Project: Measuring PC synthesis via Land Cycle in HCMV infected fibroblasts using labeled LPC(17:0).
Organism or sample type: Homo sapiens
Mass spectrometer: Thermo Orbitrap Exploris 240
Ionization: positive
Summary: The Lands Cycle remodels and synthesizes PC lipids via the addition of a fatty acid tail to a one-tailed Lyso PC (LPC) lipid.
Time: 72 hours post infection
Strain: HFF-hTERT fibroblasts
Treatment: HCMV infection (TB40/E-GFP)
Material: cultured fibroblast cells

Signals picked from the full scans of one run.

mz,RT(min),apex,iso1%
536.3998,7.21,1.3e5,-
848.5374,7.22,6.6e5,-
838.5085,7.22,2.1e5,-
801.5552,7.22,2.1e5,-
519.1386,7.23,6.3e5,-
299.0616,7.23,4.9e5,-
802.5581,7.23,3.5e5,-
1080.7396,7.23,2.8e5,-
865.5272,7.23,2.6e5,-
727.5908,7.25,4.8e5,-
804.5504,7.25,3.8e5,-
834.5220,7.25,3.7e5,69
540.5348,7.25,3.5e5,-
896.6201,7.25,2.8e5,-
809.5743,7.25,2.5e5,-
1251.8304,7.26,6.7e5,73
710.5924,7.26,5.3e5,-
796.5244,7.26,3.6e5,-
624.2355,7.26,2.1e5,-
800.5447,7.26,1.7e5,-
550.5191,7.27,5.5e5,-
498.3918,7.27,3.6e5,-
813.5435,7.29,7.1e5,-
884.6358,7.29,4.8e5,-
702.5428,7.29,3.3e5,-
674.5110,7.29,3.3e5,-
423.2141,7.29,2.9e5,-
698.6283,7.29,2.9e5,-
839.6222,7.29,1.8e5,-
585.4832,7.30,6.9e5,47
690.5426,7.30,4.7e5,-
795.5893,7.30,4.7e5,-
1128.7369,7.30,2.5e5,-
592.4623,7.30,2.1e5,-
767.6109,7.30,2.1e5,-
841.5683,7.31,7.3e5,-
774.5007,7.31,7.2e5,47
692.5585,7.31,6.3e5,-
640.5506,7.31,6.3e5,44
399.1778,7.31,5.4e5,-
572.4879,7.31,3.8e5,-
686.1999,7.31,3.5e5,-
805.5502,7.33,7.5e5,-
1103.8664,7.33,5.9e5,77
589.5185,7.33,4.9e5,-
830.5654,7.33,4.2e5,-
656.5820,7.33,3.4e5,-
714.5424,7.33,2.3e5,-
817.5725,7.33,2.2e5,-
789.5554,7.34,6.9e5,-
541.4458,7.34,5.8e5,-
771.0661,7.34,5.8e5,-
785.5280,7.34,4.7e5,-
822.5007,7.34,4.0e5,-
853.5271,7.34,4.0e5,-
520.3631,7.34,3.0e5,-
466.2585,7.34,3.0e5,-
526.3161,7.34,2.9e5,-
437.2727,7.34,2.3e5,-
858.5585,7.35,4.2e5,-
693.5612,7.35,3.2e5,-
842.5702,7.35,3.0e5,-
235.1692,7.35,2.6e5,-
209.1172,7.37,6.0e5,-
679.5976,7.37,5.7e5,-
613.5186,7.37,4.9e5,-
799.5039,7.37,3.8e5,-
1506.1337,7.37,2.8e5,-
782.5542,7.38,6.1e5,-
837.5414,7.38,5.6e5,-
680.6012,7.38,4.7e5,-
762.5420,7.38,4.4e5,-
918.6170,7.38,3.8e5,-
896.6360,7.38,3.8e5,-
413.3775,7.38,3.2e5,-
264.2684,7.39,6.7e5,-
576.4747,7.39,4.1e5,-
563.5189,7.39,2.9e5,-
696.6493,7.40,5.7e5,-
1154.7504,7.40,4.4e5,-
702.5429,7.40,3.4e5,-
611.1838,7.40,2.3e5,-
1132.7697,7.42,5.6e5,86
1464.0922,7.43,7.4e5,-
582.5499,7.43,7.2e5,-
722.5623,7.43,6.6e5,-
685.4349,7.43,6.6e5,-
811.5433,7.43,4.3e5,-
1492.1201,7.43,4.1e5,-
1498.1652,7.43,3.9e5,-
707.4900,7.43,3.6e5,-
743.5775,7.43,2.3e5,-
1436.0687,7.44,7.7e5,-
781.5914,7.44,4.4e5,-
839.6304,7.44,4.4e5,55
848.5998,7.44,4.4e5,-
1438.0769,7.44,4.0e5,-
802.5346,7.46,7.9e5,-
722.5263,7.46,6.6e5,-
862.5532,7.46,6.3e5,-
